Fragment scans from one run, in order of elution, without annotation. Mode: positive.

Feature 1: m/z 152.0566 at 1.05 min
54.9545; 59,
58.0367; 64,
70.9421; 72,
80.0497; 69,
103.8656; 75,
110.0347; 65,
111.9685; 117,
117.9317; 71,
122.0598; 94,
124.0756; 108,
129.9784; 133,
148.0956; 68,
152.0566; 999

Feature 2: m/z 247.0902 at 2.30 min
86.0964; 79,
124.0865; 56,
228.0879; 999,
229.0794; 863,
247.0925; 158

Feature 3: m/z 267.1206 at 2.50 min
97.8912; 121,
100.0757; 999,
107.0492; 161,
204.1380; 227,
267.1198; 674

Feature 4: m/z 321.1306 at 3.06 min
54.9595; 28,
228.2174; 41,
261.1234; 202,
303.1328; 237,
321.1310; 999

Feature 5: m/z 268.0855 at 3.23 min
56.9652; 25,
95.0492; 22,
107.0491; 175,
108.0524; 22,
145.0647; 40,
147.0442; 38,
171.0326; 68,
189.0434; 42,
209.0480; 47,
221.0960; 58,
222.0996; 36,
227.0591; 455,
228.0620; 22,
245.0695; 999,
246.0733; 48,
249.0905; 57,
263.0802; 488,
264.0829; 31

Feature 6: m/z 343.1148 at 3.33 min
51.7883; 36,
56.8723; 46,
58.2924; 41,
79.1543; 42,
139.7913; 47,
205.3440; 46,
281.1254; 104,
304.4712; 44,
325.1159; 230,
343.1160; 999

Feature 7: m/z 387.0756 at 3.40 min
60.9911; 265,
127.1626; 283,
311.2286; 312,
325.0736; 581,
343.0848; 999,
368.2086; 415,
369.0641; 867,
387.0750; 911

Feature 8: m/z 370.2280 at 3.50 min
61.0012; 53,
73.9540; 65,
88.0268; 64,
109.1042; 56,
152.0714; 71,
194.0815; 303,
195.0842; 79,
212.0916; 207,
370.2280; 999

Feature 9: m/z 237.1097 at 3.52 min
55.0182; 42,
62.0435; 40,
71.0494; 44,
81.0701; 69,
95.0492; 142,
95.0854; 96,
109.1013; 92,
125.0947; 57,
163.1122; 51,
213.9231; 55,
229.0752; 50,
237.1097; 999

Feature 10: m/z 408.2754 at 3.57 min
54.3073; 47,
114.1653; 59,
166.9332; 65,
358.4568; 66,
408.2763; 999

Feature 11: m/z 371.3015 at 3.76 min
284.2221; 172,
311.0913; 119,
371.3022; 999

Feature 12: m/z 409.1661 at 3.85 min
68.9479; 50,
97.1079; 57,
111.9092; 57,
140.9283; 56,
199.0484; 63,
218.0617; 60,
383.2944; 71,
409.1671; 999

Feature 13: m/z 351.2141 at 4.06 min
63.0367; 47,
83.9963; 41,
230.9969; 55,
332.2204; 61,
351.2141; 999

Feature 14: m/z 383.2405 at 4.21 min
119.8611; 70,
123.0419; 103,
221.0638; 79,
355.0836; 171,
383.2392; 999

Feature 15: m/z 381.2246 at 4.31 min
107.0444; 57,
172.1852; 62,
381.2236; 999

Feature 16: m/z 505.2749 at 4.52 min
101.0602; 76,
121.9025; 74,
123.0414; 77,
123.1602; 63,
173.8866; 64,
179.0689; 64,
275.1223; 999,
386.2685; 110,
387.2745; 109,
428.8084; 89,
467.2577; 137

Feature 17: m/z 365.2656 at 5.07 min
148.1845; 28,
365.2675; 999

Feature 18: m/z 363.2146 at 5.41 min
90.9764; 142,
123.1057; 119,
139.8341; 118,
363.2128; 999

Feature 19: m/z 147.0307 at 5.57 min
97.0078; 36,
119.0854; 23,
122.0190; 46,
123.9644; 102,
124.0149; 999,
142.0255; 110,
147.0310; 40

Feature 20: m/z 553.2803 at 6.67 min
75.0283; 30,
156.0930; 33,
347.9212; 38,
423.2603; 42,
523.2698; 182,
553.2809; 999

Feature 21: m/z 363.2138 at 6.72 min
64.9777; 48,
90.9766; 204,
222.2039; 54,
363.2140; 999

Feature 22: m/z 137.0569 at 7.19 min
55.9348; 769,
67.0546; 727,
72.9374; 259,
81.0700; 887,
95.0485; 323,
95.0856; 999,
109.0648; 311,
109.1012; 592,
122.0727; 279,
128.9507; 886,
137.0585; 613

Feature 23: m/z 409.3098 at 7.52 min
102.0082; 52,
123.0418; 78,
145.8792; 60,
237.1102; 130,
409.3092; 999

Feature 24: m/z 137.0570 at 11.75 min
95.0854; 962,
109.0757; 792,
112.1106; 533,
137.0561; 999

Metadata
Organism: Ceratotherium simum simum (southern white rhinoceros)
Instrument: Q Exactive
Preparation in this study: Feces extracted with methanol-water (1:1); C18 reverse-phase UHPLC; Thermo Q Exactive, positive ESI, data-dependent LC-MS/MS.
Material: feces
Extract: methanol-water (1:1)
Setting: zoo
Latitude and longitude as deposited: 32.88 N, 117.23 W
Sex: female
Health: healthy
Method: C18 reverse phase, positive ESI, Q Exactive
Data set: SD Zoo - Rhino fecal samples 2019
